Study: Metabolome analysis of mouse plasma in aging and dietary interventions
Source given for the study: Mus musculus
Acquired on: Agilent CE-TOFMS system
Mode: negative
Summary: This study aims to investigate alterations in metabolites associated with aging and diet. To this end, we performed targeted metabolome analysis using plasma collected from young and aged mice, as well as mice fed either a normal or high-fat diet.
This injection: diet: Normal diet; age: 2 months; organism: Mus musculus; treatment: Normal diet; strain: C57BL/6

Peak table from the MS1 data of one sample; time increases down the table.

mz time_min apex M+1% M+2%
77.999 14.91 3.8e3 - -
92.318 14.92 3.4e3 - -
118.248 14.92 2.1e3 - -
65.997 14.92 1.5e3 - -
120.843 14.93 2.6e3 - -
106.021 14.93 2.0e3 - -
96.974 14.94 1.8e3 - -
118.933 14.95 1.8e3 - -
60.166 14.96 7.1e3 - -
120.766 14.96 3.0e3 - -
682.022 14.96 1.4e3 - -
58.838 14.97 4.4e3 - -
58.740 14.97 4.2e3 - -
194.989 14.97 2.6e3 - -
118.590 14.98 1.8e3 - -
124.035 14.98 1.7e3 - -
103.040 15.00 4.6e3 - -
58.972 15.00 4.3e3 - -
121.278 15.01 2.0e3 - -
144.996 15.02 2.0e3 - -
60.709 15.04 3.2e3 - -
118.337 15.04 2.0e3 - -
61.418 15.04 1.9e3 - -
61.747 15.04 1.5e3 - -
60.700 15.07 3.3e3 - -
59.895 15.08 8.5e3 - -
61.454 15.08 1.8e3 - -
92.162 15.10 6.1e3 - -
92.191 15.10 5.2e3 - -
92.515 15.10 2.2e3 - -
121.663 15.10 1.6e3 - -
120.945 15.11 2.5e3 - -
61.245 15.11 2.2e3 - -
118.029 15.11 1.9e3 - -
61.700 15.11 1.7e3 - -
118.806 15.11 1.6e3 - -
92.324 15.12 3.3e3 - -
62.032 15.12 2.5e3 - -
123.993 15.12 2.0e3 - -
61.555 15.12 1.8e3 - -
